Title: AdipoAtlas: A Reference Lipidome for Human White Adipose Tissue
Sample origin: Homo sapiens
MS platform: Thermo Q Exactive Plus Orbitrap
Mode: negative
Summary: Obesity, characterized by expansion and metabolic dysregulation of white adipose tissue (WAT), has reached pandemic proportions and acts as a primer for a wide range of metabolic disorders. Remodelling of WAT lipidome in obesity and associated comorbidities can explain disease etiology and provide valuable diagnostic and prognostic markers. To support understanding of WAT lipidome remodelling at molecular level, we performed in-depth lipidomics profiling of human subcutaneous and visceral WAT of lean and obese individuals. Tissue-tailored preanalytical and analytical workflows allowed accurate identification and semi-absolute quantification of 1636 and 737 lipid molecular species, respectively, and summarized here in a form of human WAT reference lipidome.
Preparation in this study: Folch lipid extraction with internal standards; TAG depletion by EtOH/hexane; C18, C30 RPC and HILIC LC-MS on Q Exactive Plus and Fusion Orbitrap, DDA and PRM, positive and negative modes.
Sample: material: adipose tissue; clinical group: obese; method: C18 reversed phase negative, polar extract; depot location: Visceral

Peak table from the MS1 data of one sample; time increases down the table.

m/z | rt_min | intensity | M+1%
178.978 | 7.19 | 8.0e5 | -
277.217 | 7.28 | 4.9e4 | -
390.269 | 7.30 | 3.7e4 | -
134.865 | 7.30 | 9.2e5 | -
653.406 | 7.30 | 2.4e5 | 44
297.243 | 7.37 | 5.1e4 | -
310.931 | 7.38 | 6.6e5 | -
526.351 | 7.38 | 6.3e4 | -
492.899 | 7.38 | 5.8e4 | -
242.943 | 7.39 | 1.2e6 | -
134.865 | 7.39 | 9.2e5 | -
310.931 | 7.42 | 6.7e5 | -
655.422 | 7.43 | 9.5e5 | 43
701.427 | 7.43 | 2.2e5 | 43
691.398 | 7.43 | 2.0e5 | 43
284.925 | 7.43 | 4.7e4 | -
712.839 | 7.43 | 4.5e4 | -
377.237 | 7.43 | 3.9e4 | -
718.417 | 7.45 | 4.6e4 | -
530.867 | 7.48 | 6.8e4 | -
178.978 | 7.49 | 7.6e5 | -
462.299 | 7.49 | 9.6e4 | -
388.307 | 7.49 | 4.9e4 | -
339.233 | 7.50 | 1.6e5 | 24
365.237 | 7.50 | 4.1e4 | -
583.256 | 7.51 | 6.0e4 | -
288.937 | 7.56 | 1.1e5 | -
588.837 | 7.56 | 3.9e4 | -
498.848 | 7.56 | 3.9e4 | -
344.281 | 7.56 | 3.9e4 | -
424.912 | 7.57 | 7.5e4 | -
506.861 | 7.57 | 4.1e4 | -
310.931 | 7.58 | 7.0e5 | -
178.978 | 7.59 | 7.7e5 | -
395.908 | 7.61 | 5.2e4 | -
508.876 | 7.62 | 1.7e5 | -
299.259 | 7.62 | 9.0e4 | 27
243.953 | 7.62 | 5.9e4 | -
134.865 | 7.63 | 8.8e5 | -
566.834 | 7.64 | 3.8e4 | -
